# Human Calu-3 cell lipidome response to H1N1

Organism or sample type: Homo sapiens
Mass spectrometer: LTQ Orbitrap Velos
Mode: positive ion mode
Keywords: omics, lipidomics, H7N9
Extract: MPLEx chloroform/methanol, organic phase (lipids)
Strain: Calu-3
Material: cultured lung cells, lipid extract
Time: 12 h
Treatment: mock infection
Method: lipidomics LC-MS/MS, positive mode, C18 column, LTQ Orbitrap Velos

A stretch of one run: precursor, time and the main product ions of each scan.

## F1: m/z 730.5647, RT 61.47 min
strong: 339.284 367.315 392.287
weak: 294.311 95.084 364.256 121.099

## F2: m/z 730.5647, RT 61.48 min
strong: 392.328 339.377 712.791
weak: 364.266 490.451 621.612 341.256

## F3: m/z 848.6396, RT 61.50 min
strong: 184.059 789.692
weak: 665.506 788.770 725.560 724.795 526.537 840.185 508.538 580.560 668.303 832.573 830.729 638.639 675.510 641.625 661.696

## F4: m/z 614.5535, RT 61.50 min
strong: 264.264 265.268 266.282 95.084 109.100 398.011 241.258 275.184
weak: 170.039 283.112 303.768 603.841 344.345 412.037 113.117

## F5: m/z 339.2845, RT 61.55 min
strong: 339.285 95.084 121.100 135.115 109.100 97.100
weak: 265.249 149.130 247.239 111.115 107.084 123.115 93.069 163.146 111.079 139.110 177.161 125.095 97.064 153.125 165.162 151.146 137.131 191.177 167.141 125.131 181.156 205.192 99.079 115.074

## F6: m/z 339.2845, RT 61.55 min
strong: 265.213 247.258 135.136 121.021 95.090
weak: 283.284 321.313 165.158 137.161 181.207 123.140 162.961 125.040 177.124 151.140 107.047 223.119

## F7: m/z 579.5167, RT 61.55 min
strong: 95.084 579.517 109.100 97.100 123.115 121.100 135.115 96.088 266.252 110.103 265.249 111.115 239.233 240.237 149.130 137.131 98.103 124.119 136.118 122.103 248.242
weak: 247.239 151.146 107.084 93.069 165.161 150.134 138.134 112.119 163.146 125.131 152.149 166.165 267.256 99.079 221.224

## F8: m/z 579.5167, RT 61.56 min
strong: 266.291 267.326 561.276 534.558 323.360 523.342 509.555 574.758 163.119 322.238 324.964 297.277 240.267 241.283 565.839 192.220 239.233 265.328
weak: 399.466 247.211 164.122

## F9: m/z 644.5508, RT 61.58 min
strong: 266.214 626.296 627.380 628.210 608.573 641.914 462.484 590.612

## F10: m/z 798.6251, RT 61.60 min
strong: 739.558 183.976 738.618 780.848
weak: 615.688 657.474 620.857 755.698

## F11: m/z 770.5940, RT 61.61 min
strong: 184.071 711.519 565.547 770.593 146.980
weak: 587.529

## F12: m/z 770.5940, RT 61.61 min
strong: 711.617 184.060 587.655
weak: 712.431 565.529 503.156 533.155

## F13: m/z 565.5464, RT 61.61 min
strong: 310.306 282.275 95.084 109.100 281.291 309.321 97.100
weak: 267.263 299.301 123.115 327.331 111.115 257.245 297.278 137.131 239.235 435.704

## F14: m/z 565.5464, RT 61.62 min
strong: 309.329 297.327 169.195 155.200 183.224 239.222
weak: 477.192 300.715 127.166 225.232 284.127 123.069 249.221 241.149 221.816 137.120

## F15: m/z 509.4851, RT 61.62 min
strong: 509.485 95.084 211.202 109.100 269.243 97.100 123.115 111.115 229.213 99.116 137.130
weak: 113.131 193.191 104.105 127.147 151.146 281.281 141.161 184.069 479.466 255.982 128.123

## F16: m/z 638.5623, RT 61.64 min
strong: 283.259 311.289 339.284
weak: 620.610 603.528 310.306 582.232 371.357 281.237 106.874 391.735 176.912 328.977 340.004 135.084

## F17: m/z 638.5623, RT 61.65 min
strong: 311.270 283.269 339.365 621.682 638.554 620.560 603.640 582.308
weak: 328.358 353.437 369.338 506.449

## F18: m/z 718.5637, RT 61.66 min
strong: 582.202 588.793 265.192 378.369 704.696 184.018 384.433 572.530 159.166 587.588

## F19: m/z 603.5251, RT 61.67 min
strong: 603.526 95.084 109.100 135.115 121.099 97.100 265.249 149.130 123.115 247.238 111.115 107.084 93.069
weak: 163.146 151.146 137.131 165.161 177.161 139.110 111.079 113.095 125.131 529.489 153.125 97.064 125.094 99.079 191.176 339.284 179.177

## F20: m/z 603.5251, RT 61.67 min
strong: 265.157 529.639 339.146 511.506 321.279
weak: 247.250 163.055 266.203 165.166 263.310 149.095 135.078 340.136 548.347 319.335 547.559 585.542 323.254 136.018 530.788 191.183 161.082 391.438 293.271

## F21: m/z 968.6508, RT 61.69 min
strong: 626.716 644.714 906.078 950.644 869.801 821.481 417.442 911.918 383.320 360.357 933.059 938.644 656.586 264.151
weak: 878.684 494.373 934.690 274.189

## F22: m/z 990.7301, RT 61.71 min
strong: 972.803 648.794 426.122 932.641 492.416 897.695 934.725 388.043 390.139 973.637 380.216 378.139 828.675 666.846 617.709 972.051 364.181 374.997
weak: 955.806 424.967

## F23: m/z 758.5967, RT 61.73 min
strong: 184.032 661.678
weak: 504.439 635.682 634.598 589.544 408.279 619.362 617.795 463.432

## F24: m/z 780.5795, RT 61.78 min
strong: 361.268 389.299 420.317 322.341 203.176 184.070 119.084 95.084 91.053 105.068 121.099 93.069 129.053 133.099 269.221 107.084 392.287 109.100 737.527 135.115 146.980
weak: 131.083 147.115 164.006 294.311 117.068 120.964 157.098 186.073 97.063 145.099 161.130 597.476 639.546 149.130 617.578

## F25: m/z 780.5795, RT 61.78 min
strong: 420.352 762.700 721.627 392.364 737.537 361.369 389.344
weak: 751.342 639.631 419.733 386.437

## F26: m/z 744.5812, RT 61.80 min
strong: 184.022 701.660 480.393 740.604 684.592 532.523 685.539 504.383 521.366 725.625 726.676

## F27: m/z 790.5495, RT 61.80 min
strong: 184.111 605.696 185.062 747.859 186.090 649.413 666.866
weak: 628.927 731.621 692.535 553.798 507.475 476.929 730.587

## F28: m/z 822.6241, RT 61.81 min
strong: 763.595 183.986 642.672
weak: 660.741 681.627 764.285 639.602

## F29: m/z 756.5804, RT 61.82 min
strong: 393.331 365.300 367.316 337.269 364.257 339.285 392.287 95.084
weak: 109.100 266.281 121.100 420.318 390.272 97.100 294.312 135.115 184.071 123.115 273.254 161.130 133.099 111.115

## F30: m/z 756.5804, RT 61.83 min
strong: 364.263 392.292 393.359 738.677 390.266 420.356 365.346 418.325
weak: 367.423 337.398 615.652
